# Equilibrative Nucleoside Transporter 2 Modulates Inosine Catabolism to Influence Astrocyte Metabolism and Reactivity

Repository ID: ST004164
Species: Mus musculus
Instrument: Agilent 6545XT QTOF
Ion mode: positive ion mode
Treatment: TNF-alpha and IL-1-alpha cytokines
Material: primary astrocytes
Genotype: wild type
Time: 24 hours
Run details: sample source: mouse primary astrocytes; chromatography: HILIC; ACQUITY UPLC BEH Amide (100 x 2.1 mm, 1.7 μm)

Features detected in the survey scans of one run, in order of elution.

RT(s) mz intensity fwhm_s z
90 128.070 1.1e3 12 -
90 222.112 5.8e2 36 -
90 371.265 4.6e2 5 -
90 300.968 6.9e2 7 -
90 88.076 5.7e2 15 -
90 241.030 4.3e2 4 -
90 85.028 3.0e2 3 -
91 447.343 3.7e2 30 -
91 413.265 3.5e2 10 -
91 306.977 3.0e2 3 -
91 247.019 2.7e2 4 -
92 100.040 5.5e2 7 -
92 215.978 3.6e2 3 -
92 485.429 3.1e2 17 -
92 202.105 3.9e2 15 -
93 213.032 9.1e2 6 -
93 199.192 4.1e2 11 -
94 421.328 6.4e2 29 -
94 239.127 3.1e2 10 -
94 327.179 3.2e2 12 -
94 238.142 2.9e2 5 -
95 102.091 3.0e2 3 -
95 253.141 2.4e2 3 -
95 156.112 3.3e2 6 -
95 208.100 3.0e2 5 -
96 113.115 3.6e2 12 -
96 413.265 2.4e2 3 -
96 126.074 6.7e2 10 -
96 98.060 4.7e2 32 -
96 262.981 3.1e2 5 -
97 167.107 1.1e3 18 -
97 89.060 3.7e2 9 -
97 80.050 1.1e3 9 -
97 149.082 3.8e2 7 -
98 99.055 3.2e2 9 -
98 198.149 5.9e2 8 -
99 168.065 8.1e2 9 -
99 148.097 3.4e2 9 -
100 79.054 1.0e3 13 -
100 152.107 3.8e2 8 -
